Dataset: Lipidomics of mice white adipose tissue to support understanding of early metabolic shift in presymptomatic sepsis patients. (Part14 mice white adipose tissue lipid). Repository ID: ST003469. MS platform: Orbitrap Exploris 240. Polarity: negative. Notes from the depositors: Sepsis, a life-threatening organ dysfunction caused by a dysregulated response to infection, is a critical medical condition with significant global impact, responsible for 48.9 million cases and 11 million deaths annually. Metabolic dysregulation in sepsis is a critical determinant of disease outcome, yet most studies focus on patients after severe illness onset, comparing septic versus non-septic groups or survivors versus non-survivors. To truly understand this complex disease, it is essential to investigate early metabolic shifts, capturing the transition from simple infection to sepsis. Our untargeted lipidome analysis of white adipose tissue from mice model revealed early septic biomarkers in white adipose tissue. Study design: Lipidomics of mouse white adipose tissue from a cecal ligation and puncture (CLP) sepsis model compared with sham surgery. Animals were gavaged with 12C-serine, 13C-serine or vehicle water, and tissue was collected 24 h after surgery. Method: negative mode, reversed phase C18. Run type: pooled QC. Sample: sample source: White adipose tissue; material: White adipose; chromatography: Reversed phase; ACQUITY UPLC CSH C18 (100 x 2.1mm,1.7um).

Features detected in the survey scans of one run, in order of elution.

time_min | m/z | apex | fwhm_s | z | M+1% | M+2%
1.02 | 832.092 | 4.0e5 | 3 | - | - | -
1.03 | 583.937 | 3.9e5 | 2 | - | - | -
1.03 | 573.908 | 3.9e5 | 5 | - | - | -
1.03 | 295.228 | 3.3e5 | 5 | - | - | -
1.05 | 816.040 | 1.2e6 | 4 | 1 | 62 | 48
1.05 | 524.278 | 1.1e6 | 5 | - | - | -
1.05 | 792.050 | 9.6e5 | 2 | 1 | 62 | -
1.05 | 795.047 | 4.2e5 | 2 | - | - | -
1.06 | 533.998 | 1.7e6 | 3 | 1 | 44 | 29
1.06 | 431.032 | 1.4e6 | 3 | 1 | 31 | 29
1.06 | 588.330 | 1.2e6 | 5 | 1 | 28 | -
1.06 | 517.935 | 1.1e6 | 5 | - | - | -
1.06 | 495.048 | 1.0e6 | 3 | 1 | 38 | -
1.06 | 906.090 | 8.7e5 | 3 | - | - | -
1.06 | 907.091 | 8.6e5 | 4 | 1 | 80 | -
1.06 | 893.042 | 6.1e5 | 5 | 1 | 90 | -
1.06 | 477.050 | 5.2e5 | 4 | - | - | -
1.06 | 579.065 | 4.1e5 | 4 | - | - | -
1.06 | 538.314 | 4.0e5 | 8 | - | - | -
1.06 | 536.947 | 3.7e5 | 6 | - | - | -
1.07 | 671.099 | 3.3e6 | 3 | 1 | 63 | 51
1.07 | 393.070 | 2.5e6 | 3 | - | - | -
1.07 | 521.082 | 2.4e6 | 3 | 1 | 52 | 24
1.07 | 345.032 | 2.2e6 | 3 | 1 | 15 | 19
1.07 | 317.037 | 2.1e6 | 3 | 1 | 17 | 12
1.07 | 203.087 | 1.6e6 | 5 | - | - | -
1.07 | 439.077 | 1.4e6 | 3 | - | - | -
1.07 | 787.146 | 1.2e6 | 3 | 1 | 65 | -
1.07 | 452.071 | 1.1e6 | 3 | 1 | 28 | -
1.07 | 375.024 | 9.5e5 | 3 | - | - | -
1.07 | 849.122 | 8.9e5 | 3 | - | - | -
1.07 | 203.074 | 7.4e5 | 3 | - | - | -
1.07 | 447.063 | 4.4e5 | 3 | - | - | -
1.07 | 549.917 | 4.2e5 | 4 | - | - | -
1.07 | 376.025 | 4.0e5 | 7 | - | - | -
1.07 | 227.493 | 4.0e5 | 4 | - | - | -
1.08 | 801.138 | 1.7e6 | 3 | 1 | 68 | -
1.08 | 470.020 | 7.0e5 | 4 | - | - | -
1.08 | 786.167 | 7.0e5 | 2 | - | - | -
1.08 | 445.085 | 6.4e5 | 5 | - | - | -
1.08 | 487.021 | 5.4e5 | 5 | - | - | -
1.08 | 387.097 | 5.2e5 | 3 | - | - | -
1.08 | 517.027 | 4.0e5 | 3 | - | - | -
1.08 | 201.071 | 4.0e5 | 5 | - | - | -
1.08 | 461.078 | 3.7e5 | 3 | - | - | -
1.08 | 876.081 | 3.6e5 | 3 | - | - | -
1.09 | 564.331 | 1.9e6 | 7 | 1 | 33 | -
1.09 | 516.024 | 6.1e5 | 4 | - | - | -
1.09 | 357.014 | 4.2e5 | 8 | - | - | -
1.09 | 471.020 | 4.1e5 | 4 | - | - | -
1.09 | 552.274 | 4.0e5 | 3 | - | - | -
1.10 | 864.090 | 1.4e6 | 5 | 1 | 86 | -
1.10 | 845.165 | 1.3e6 | 5 | - | - | -
1.10 | 500.278 | 1.3e6 | 3 | - | - | -
1.10 | 846.166 | 1.2e6 | 5 | 1 | 69 | 34
1.10 | 826.118 | 6.0e5 | 4 | 1 | 64 | -
1.10 | 339.200 | 5.1e5 | 7 | - | - | -
1.11 | 814.061 | 1.1e6 | 4 | 1 | 64 | -
1.11 | 571.973 | 9.4e5 | 6 | 1 | 44 | 43
1.11 | 530.024 | 9.0e5 | 5 | 1 | 29 | -
1.11 | 221.155 | 7.6e5 | 3 | - | - | -
1.11 | 507.939 | 6.7e5 | 5 | - | - | -
1.11 | 553.048 | 4.0e5 | 6 | - | - | -
1.11 | 490.015 | 3.9e5 | 4 | - | - | -
1.11 | 475.071 | 3.6e5 | 5 | - | - | -
1.12 | 535.019 | 1.9e6 | 4 | 1 | 33 | 17
1.12 | 860.066 | 1.1e6 | 3 | 1 | 63 | 52
1.12 | 582.002 | 8.8e5 | 5 | 1 | 50 | 29
1.12 | 850.037 | 5.9e5 | 3 | 1 | 78 | 97
1.12 | 547.073 | 4.5e5 | 4 | 1 | 47 | 58
1.12 | 497.910 | 4.3e5 | 5 | 1 | 37 | 76
1.12 | 543.915 | 3.3e5 | 4 | 1 | 45 | 78
1.13 | 515.957 | 1.4e6 | 5 | 1 | 32 | 7
1.13 | 519.995 | 1.0e6 | 6 | 1 | 42 | -
1.13 | 544.998 | 5.0e5 | 10 | 1 | 30 | -
1.13 | 534.969 | 4.1e5 | 5 | - | - | -
1.13 | 476.278 | 4.0e5 | 6 | - | - | -
1.14 | 551.983 | 2.5e6 | 7 | 1 | 40 | 56
1.14 | 533.059 | 2.4e6 | 8 | 1 | 36 | 27
1.14 | 562.012 | 2.0e6 | 7 | 1 | 36 | 28
1.14 | 904.111 | 5.0e5 | 4 | 1 | 69 | -
1.14 | 600.007 | 3.4e5 | 7 | 1 | 46 | -
1.15 | 528.273 | 5.0e5 | 4 | 1 | 35 | -
1.18 | 609.038 | 2.6e6 | 3 | 1 | 44 | 32
1.18 | 617.934 | 8.6e5 | 3 | 1 | 42 | 81
1.18 | 627.963 | 5.4e5 | 3 | 1 | 49 | 63
1.18 | 934.085 | 3.6e5 | 4 | 1 | 76 | 71
1.18 | 581.044 | 3.3e5 | 3 | - | - | -
1.19 | 599.060 | 4.4e5 | 3 | 1 | 56 | 39
1.20 | 551.051 | 8.5e5 | 3 | 1 | 35 | -
1.21 | 583.955 | 7.3e5 | 9 | - | - | -
1.21 | 591.986 | 7.1e5 | 5 | - | - | -
1.22 | 297.047 | 2.5e6 | 4 | - | - | -
1.22 | 298.047 | 5.5e5 | 4 | - | - | -
1.23 | 299.043 | 4.1e5 | 3 | - | - | -
1.23 | 611.950 | 3.3e5 | 4 | 1 | 51 | 56
1.24 | 626.002 | 2.2e6 | 5 | 1 | 56 | 63
1.24 | 636.031 | 1.8e6 | 5 | 1 | 47 | 37
1.24 | 607.078 | 1.5e6 | 5 | 1 | 47 | 37
1.24 | 629.998 | 3.8e5 | 5 | 1 | 32 | -
1.26 | 283.031 | 7.6e5 | 4 | - | - | -
1.27 | 489.050 | 2.7e6 | 4 | 1 | 34 | 22
1.27 | 507.975 | 2.4e6 | 4 | 1 | 40 | 52
1.27 | 518.004 | 1.2e6 | 4 | 1 | 41 | -
1.27 | 497.946 | 1.0e6 | 4 | 1 | 35 | 76
1.27 | 210.950 | 6.4e5 | 16 | - | - | -
1.29 | 563.033 | 1.7e6 | 4 | 1 | 41 | 26
1.29 | 581.958 | 1.1e6 | 9 | 1 | 43 | -
1.29 | 571.929 | 8.2e5 | 4 | 1 | 49 | 85
1.30 | 219.845 | 4.8e5 | 12 | - | - | -
1.31 | 256.955 | 5.8e5 | 13 | - | - | -
1.31 | 473.282 | 4.5e5 | 4 | 1 | 34 | -
1.31 | 547.093 | 3.5e5 | 4 | 1 | 36 | -
1.32 | 206.973 | 2.3e6 | 16 | - | - | -
1.35 | 464.095 | 3.1e6 | 3 | - | - | -
1.35 | 927.198 | 2.7e6 | 3 | 1 | 85 | 77
1.35 | 597.989 | 1.9e6 | 3 | 1 | 40 | 48
1.35 | 566.346 | 1.6e6 | 5 | - | - | -
1.35 | 465.092 | 1.6e6 | 3 | 1 | 34 | -
1.35 | 526.090 | 1.3e6 | 3 | 1 | 42 | 36
1.35 | 591.955 | 1.3e6 | 4 | 1 | 40 | 21
1.35 | 551.069 | 8.9e5 | 3 | 1 | 45 | -
1.35 | 549.988 | 5.9e5 | 4 | 1 | 37 | -
1.35 | 978.117 | 5.5e5 | 3 | 1 | 75 | -
1.35 | 419.050 | 5.1e5 | 3 | - | - | -
1.35 | 951.155 | 5.1e5 | 3 | 1 | 92 | 77
1.35 | 489.091 | 4.8e5 | 3 | 1 | 35 | -
1.35 | 1056.126 | 4.2e5 | 3 | 1 | 44 | -
1.35 | 1017.086 | 4.1e5 | 2 | 1 | 77 | -
1.35 | 417.135 | 3.9e5 | 3 | - | - | -
1.35 | 560.016 | 3.8e5 | 3 | - | - | -
1.35 | 507.062 | 3.8e5 | 4 | 1 | 25 | -
1.35 | 608.017 | 3.8e5 | 3 | - | - | -
1.35 | 653.083 | 3.7e5 | 5 | - | - | -
1.35 | 1054.127 | 3.6e5 | 3 | 1 | 105 | -
1.36 | 904.111 | 2.5e6 | 4 | 1 | 91 | 73
1.36 | 818.180 | 4.7e5 | 3 | - | - | -
1.37 | 828.112 | 7.2e5 | 4 | 1 | 78 | 59
1.37 | 423.074 | 4.2e5 | 5 | - | - | -
1.38 | 571.929 | 2.6e6 | 3 | 1 | 46 | 98
1.38 | 511.962 | 2.6e6 | 6 | - | - | -
1.38 | 966.076 | 7.7e5 | 2 | 1 | 74 | -
1.39 | 483.041 | 4.5e5 | 4 | - | - | -
1.41 | 298.047 | 2.5e6 | 5 | - | - | -
1.41 | 226.007 | 1.7e6 | 3 | - | - | -
1.41 | 962.098 | 1.7e6 | 2 | - | - | -
1.41 | 299.043 | 1.4e6 | 6 | - | - | -
1.41 | 227.004 | 1.4e6 | 3 | - | - | -
1.41 | 451.058 | 3.4e5 | 3 | - | - | -
1.42 | 478.294 | 9.8e5 | 4 | - | - | -
1.42 | 1017.121 | 9.0e5 | 7 | 1 | 62 | -
1.42 | 609.038 | 8.7e5 | 8 | - | - | -
1.42 | 627.067 | 7.9e5 | 7 | - | - | -
1.42 | 1440.272 | 7.5e5 | 6 | 1 | 73 | 46
1.42 | 583.985 | 5.0e5 | 9 | - | - | -
1.42 | 608.987 | 4.8e5 | 8 | 1 | 56 | -
1.42 | 431.033 | 4.8e5 | 5 | - | - | -
1.43 | 573.390 | 3.4e6 | 5 | 1 | 32 | -
1.43 | 993.202 | 3.1e6 | 6 | 1 | 80 | 82
1.43 | 507.121 | 2.9e6 | 5 | 1 | 46 | 22
1.43 | 1015.124 | 2.3e6 | 7 | - | - | -
1.43 | 203.087 | 1.4e6 | 6 | - | - | -
1.43 | 357.013 | 5.7e5 | 5 | - | - | -
1.43 | 1439.273 | 5.1e5 | 6 | - | - | -
1.43 | 203.074 | 4.1e5 | 7 | - | - | -
1.43 | 648.989 | 3.9e5 | 7 | - | - | -
1.43 | 620.092 | 3.8e5 | 7 | - | - | -
1.43 | 674.027 | 3.7e5 | 7 | - | - | -
1.44 | 981.125 | 3.6e6 | 3 | - | - | -
1.44 | 589.955 | 2.6e6 | 4 | 1 | 49 | -
1.44 | 599.983 | 2.5e6 | 4 | 1 | 41 | 23
1.44 | 445.084 | 2.4e6 | 4 | - | - | -
1.44 | 419.050 | 2.3e6 | 3 | 1 | 30 | 24
1.44 | 491.090 | 1.9e6 | 3 | 1 | 39 | 35
1.44 | 983.108 | 1.6e6 | 3 | 1 | 56 | -
1.44 | 608.015 | 1.4e6 | 3 | 1 | 44 | 37
1.44 | 446.085 | 1.3e6 | 3 | - | - | -
1.44 | 487.112 | 1.2e6 | 6 | 1 | 50 | -
1.44 | 974.154 | 8.4e5 | 7 | 1 | 81 | -
1.44 | 523.062 | 7.8e5 | 5 | - | - | -
1.44 | 561.040 | 7.2e5 | 4 | - | - | -
1.44 | 452.278 | 6.8e5 | 4 | - | - | -
1.44 | 567.350 | 6.0e5 | 5 | - | - | -
1.44 | 447.082 | 4.8e5 | 4 | - | - | -
1.44 | 524.063 | 4.7e5 | 3 | - | - | -
1.44 | 285.065 | 4.2e5 | 3 | - | - | -
1.44 | 282.995 | 3.9e5 | 5 | - | - | -
1.44 | 932.223 | 3.7e5 | 3 | - | - | -
1.44 | 1020.159 | 3.6e5 | 4 | 1 | 82 | 76
1.44 | 441.032 | 3.6e5 | 6 | - | - | -
1.44 | 647.051 | 3.3e5 | 3 | - | - | -
1.45 | 497.093 | 1.4e6 | 6 | 1 | 38 | 48
1.45 | 598.986 | 1.2e6 | 3 | - | - | -
1.45 | 377.038 | 9.5e5 | 5 | - | - | -
1.45 | 590.043 | 8.3e5 | 5 | 1 | 48 | -
1.45 | 551.087 | 7.2e5 | 7 | 1 | 27 | -
1.45 | 533.118 | 7.0e5 | 5 | 1 | 44 | -
1.45 | 301.006 | 6.6e5 | 4 | - | - | -
1.45 | 657.021 | 6.0e5 | 7 | 1 | 68 | -
1.45 | 407.156 | 4.1e5 | 6 | - | - | -
